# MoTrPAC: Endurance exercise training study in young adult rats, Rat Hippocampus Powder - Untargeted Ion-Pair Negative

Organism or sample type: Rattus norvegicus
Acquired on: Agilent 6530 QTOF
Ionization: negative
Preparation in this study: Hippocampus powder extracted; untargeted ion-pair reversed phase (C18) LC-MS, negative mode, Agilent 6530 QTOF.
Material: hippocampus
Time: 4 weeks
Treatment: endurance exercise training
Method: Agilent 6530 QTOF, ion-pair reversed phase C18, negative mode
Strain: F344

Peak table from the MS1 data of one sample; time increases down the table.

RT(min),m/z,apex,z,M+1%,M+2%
9.86,1002.096,1.1e3,-,-,-
9.86,1135.106,1.1e3,-,-,-
9.88,722.948,3.0e3,1,33,-
9.88,885.969,2.9e3,-,-,-
9.88,436.958,2.0e3,-,-,-
9.88,863.987,1.7e3,-,-,-
9.88,716.936,1.5e3,-,-,-
9.88,1084.926,1.5e3,-,-,-
9.88,360.971,1.4e3,-,-,-
9.90,685.005,3.6e3,-,-,-
9.90,720.011,3.3e3,1,30,-
9.90,523.990,3.2e3,1,26,-
9.90,345.010,2.4e3,-,-,-
9.90,1134.016,2.4e3,-,-,-
9.90,1046.982,2.1e3,-,-,-
9.90,1171.963,1.6e3,1,43,-
9.90,1056.933,1.5e3,-,-,-
9.90,686.047,1.3e3,-,-,-
9.90,545.975,1.3e3,-,-,-
9.90,1169.021,1.3e3,-,-,-
9.90,1160.518,1.2e3,-,-,-
9.90,78.960,1.2e3,-,-,-
9.90,596.020,1.1e3,-,-,-
9.91,781.037,3.6e3,-,-,-
9.91,912.075,3.0e3,1,31,-
9.91,807.045,2.5e3,1,28,-
9.91,1112.032,1.6e3,-,-,-
9.91,1161.933,1.4e3,-,-,-
9.93,999.109,4.4e3,1,37,-
9.93,681.072,3.0e3,-,-,-
9.93,1136.025,2.5e3,1,46,-
9.93,868.070,2.4e3,-,-,-
9.93,1070.973,2.4e3,-,-,-
9.93,441.041,2.2e3,-,-,-
9.93,1021.081,2.0e3,-,-,-
9.93,905.965,1.6e3,1,48,76
9.93,730.978,1.5e3,-,-,-
9.93,96.968,1.3e3,-,-,-
9.93,739.009,1.3e3,-,-,-
9.93,999.230,1.2e3,-,-,-
9.93,951.141,1.1e3,-,-,-
9.95,809.982,4.9e3,1,32,-
9.95,1158.004,3.6e3,1,51,-
9.95,369.000,2.7e3,-,-,-
9.95,803.973,1.8e3,1,43,-
9.95,773.083,1.4e3,-,-,-
9.95,1108.098,1.1e3,-,-,-
9.95,826.038,1.1e3,-,-,-
9.96,805.986,2.9e3,-,-,-
9.96,1120.027,2.8e3,1,39,-
9.96,869.050,2.4e3,1,40,-
9.96,530.008,2.3e3,-,-,-
9.96,1022.951,2.1e3,-,-,-
9.96,682.957,1.9e3,-,-,-
9.96,966.000,1.9e3,-,-,-
9.96,1009.993,1.7e3,-,-,-
9.96,1062.021,1.6e3,-,-,-
9.96,697.180,1.3e3,-,-,-
9.96,1163.992,1.1e3,-,-,-
9.96,893.898,1.1e3,-,-,-
9.98,1175.036,4.2e3,1,36,20
9.98,818.010,2.8e3,-,-,-
9.98,1142.011,2.3e3,1,48,-
9.98,1131.969,2.1e3,-,-,-
9.98,642.964,1.5e3,-,-,-
9.98,670.959,1.3e3,-,-,-
9.98,690.983,1.3e3,-,-,-
9.98,1054.982,1.2e3,-,-,-
9.98,1179.988,1.1e3,1,47,-
10.00,769.989,3.5e3,1,34,-
10.00,1197.019,3.1e3,1,38,-
10.00,552.996,1.5e3,-,-,-
10.00,674.987,1.4e3,-,-,-
10.00,1102.016,1.4e3,-,-,-
10.00,673.971,1.3e3,-,-,-
10.00,980.930,1.3e3,-,-,-
10.00,714.983,1.3e3,-,-,-
10.00,978.933,1.1e3,-,-,-
10.00,791.975,1.1e3,-,-,-
10.01,662.012,2.6e3,1,39,-
10.01,802.016,1.8e3,1,42,-
10.01,918.998,1.7e3,-,-,-
10.01,594.004,1.2e3,-,-,-
10.01,513.004,1.2e3,-,-,-
10.01,1002.009,1.1e3,-,-,-
10.03,405.029,3.4e3,-,-,-
10.03,518.084,2.2e3,-,-,-
10.03,532.982,1.9e3,-,-,-
10.03,1111.021,1.4e3,-,-,-
10.05,485.102,2.2e3,1,38,-
10.05,674.084,1.5e3,1,48,-
10.06,662.158,2.4e3,1,39,-
10.06,683.993,1.7e3,-,-,-
10.06,683.215,1.4e3,-,-,-
10.08,720.144,1.9e3,1,41,-
10.08,604.106,1.6e3,-,-,-
10.08,540.058,1.4e3,-,-,-
10.11,611.145,3.7e3,-,-,-
10.11,916.212,1.4e3,1,40,-
10.16,346.058,1.1e3,-,-,-
